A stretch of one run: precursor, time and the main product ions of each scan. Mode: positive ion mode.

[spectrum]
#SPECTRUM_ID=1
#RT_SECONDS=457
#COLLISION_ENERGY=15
184.073 (100),
784.585 (53),
785.588 (25),
806.567 (10),
786.592 (6),
185.077 (5),
808.582 (5),
807.570 (5),
623.500 (4)

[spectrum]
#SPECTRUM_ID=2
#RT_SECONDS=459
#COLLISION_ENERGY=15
184.073 (100),
784.585 (55),
785.588 (26),
806.567 (9),
786.592 (7),
603.534 (6),
185.077 (5),
807.570 (5),
89.060 (4),
822.541 (4),
808.582 (4)

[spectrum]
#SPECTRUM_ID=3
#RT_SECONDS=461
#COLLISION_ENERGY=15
184.073 (100),
784.585 (44),
785.588 (20),
89.060 (10),
133.086 (9),
810.600 (8),
603.534 (8),
806.568 (7),
283.263 (6),
601.518 (5),
786.591 (5),
185.076 (5),
365.136 (5),
177.112 (5),
811.603 (4),
86.097 (4)

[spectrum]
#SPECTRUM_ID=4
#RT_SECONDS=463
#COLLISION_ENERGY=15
184.073 (100),
784.585 (25),
810.601 (19),
89.060 (13),
133.086 (12),
785.589 (12),
601.519 (11),
811.603 (9),
283.263 (8),
603.534 (7),
365.136 (7),
177.112 (6),
185.077 (5),
309.279 (5),
806.566 (5),
602.523 (4),
337.105 (4),
311.295 (4),
796.585 (4),
522.598 (4),
86.097 (4)

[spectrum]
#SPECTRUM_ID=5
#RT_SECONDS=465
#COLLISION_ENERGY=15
184.073 (100),
810.601 (24),
784.585 (17),
89.060 (14),
133.086 (13),
811.604 (12),
601.519 (11),
283.263 (8),
785.588 (8),
365.136 (7),
796.584 (6),
177.112 (6),
603.532 (6),
522.598 (6),
185.077 (5),
602.522 (5),
309.279 (5),
441.297 (4),
337.105 (4),
832.583 (4),
311.295 (4),
413.266 (4)

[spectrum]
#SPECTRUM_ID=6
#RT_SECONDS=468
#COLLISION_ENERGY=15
184.073 (100),
810.601 (32),
784.585 (19),
811.604 (16),
89.060 (13),
133.086 (12),
785.588 (9),
629.550 (7),
283.263 (7),
365.136 (7),
177.112 (6),
522.597 (6),
185.077 (5),
832.583 (5),
309.279 (5),
796.585 (5),
601.519 (5),
812.607 (5),
337.105 (4),
311.295 (4)

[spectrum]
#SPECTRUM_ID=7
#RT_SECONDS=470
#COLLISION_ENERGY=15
184.073 (100),
810.600 (27),
629.550 (24),
784.584 (18),
811.603 (14),
89.060 (14),
133.086 (13),
630.554 (10),
785.587 (9),
283.263 (8),
522.597 (7),
177.112 (6),
365.135 (6),
185.077 (6),
309.278 (5),
337.104 (5),
311.295 (5),
832.582 (4),
413.266 (4),
441.297 (4),
86.097 (4)

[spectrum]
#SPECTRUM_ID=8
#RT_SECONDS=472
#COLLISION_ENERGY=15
184.073 (100),
629.550 (60),
630.553 (26),
810.600 (25),
89.060 (22),
784.584 (21),
133.086 (21),
811.604 (13),
283.263 (13),
522.597 (11),
177.112 (10),
365.136 (10),
785.588 (10),
309.279 (8),
337.105 (7),
311.295 (7),
441.298 (7),
413.266 (7),
603.534 (6),
631.556 (6),
911.562 (6),
185.077 (5),
105.070 (5),
227.201 (5),
523.600 (5),
87.044 (5),
806.566 (4),
679.511 (4),
341.305 (4),
832.583 (4),
283.020 (4)

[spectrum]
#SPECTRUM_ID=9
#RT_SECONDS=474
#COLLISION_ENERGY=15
184.073 (100),
629.550 (86),
630.554 (38),
89.060 (35),
133.086 (33),
784.586 (23),
283.263 (21),
810.601 (21),
522.598 (21),
365.136 (17),
177.112 (16),
309.279 (14),
441.298 (13),
311.294 (12),
413.267 (12),
337.105 (11),
785.588 (11),
811.603 (10),
625.518 (10),
523.601 (9),
631.557 (9),
87.044 (8),
911.563 (8),
105.070 (8),
341.305 (8),
603.535 (8),
185.077 (7),
679.512 (7),
227.201 (7),
117.091 (7),
221.138 (7),
666.603 (6),
653.551 (6),
927.661 (6),
701.494 (6),
255.232 (6)

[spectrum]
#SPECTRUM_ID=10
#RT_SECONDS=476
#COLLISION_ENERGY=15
184.073 (100),
629.550 (54),
89.060 (53),
133.086 (47),
522.596 (32),
283.263 (27),
365.136 (24),
177.112 (23),
630.553 (22),
784.584 (20),
309.279 (19),
337.105 (17),
441.297 (16),
413.266 (15),
311.294 (15),
625.518 (15),
810.599 (14),
523.601 (14),
785.588 (12),
87.044 (11),
105.070 (10),
679.512 (10),
117.091 (9),
227.201 (9),
701.492 (9),
341.305 (9),
666.603 (8),
927.663 (8),
221.138 (8),
196.145 (8),
603.534 (8),
255.232 (8),
106.066 (7),
95.086 (7),
811.605 (7),
185.077 (6)

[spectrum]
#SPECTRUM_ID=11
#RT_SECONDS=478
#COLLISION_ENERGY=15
184.073 (100),
89.060 (47),
133.086 (47),
522.597 (30),
784.585 (30),
365.136 (26),
283.263 (26),
177.112 (21),
309.278 (19),
337.105 (19),
311.293 (15),
413.266 (15),
629.550 (15),
625.518 (15),
785.588 (14),
441.298 (14),
523.601 (13),
87.044 (11),
227.200 (10),
679.511 (10),
810.601 (9),
105.070 (9),
221.138 (8),
117.091 (8),
701.494 (8),
666.603 (7),
196.145 (7),
927.659 (7),
630.553 (7),
185.077 (6),
811.602 (6),
366.139 (6),
255.232 (6),
806.566 (6),
626.523 (6),
284.267 (5)

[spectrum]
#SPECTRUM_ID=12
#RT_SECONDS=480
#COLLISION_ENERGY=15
184.073 (100),
784.584 (42),
89.060 (31),
133.086 (27),
785.588 (20),
522.597 (20),
283.263 (17),
625.519 (15),
365.136 (15),
177.112 (14),
309.278 (11),
441.297 (11),
337.105 (11),
311.295 (10),
413.266 (10),
523.600 (8),
806.567 (7),
626.521 (7),
87.044 (7),
679.513 (6),
810.601 (6),
786.592 (6),
105.070 (6),
701.492 (6),
117.091 (6),
221.139 (6),
227.200 (6),
196.145 (5),
927.660 (5),
185.077 (5),
666.603 (5),
86.097 (5),
772.587 (5),
601.519 (5),
523.379 (4),
255.232 (4)

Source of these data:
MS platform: Waters SYNAPT G2-S
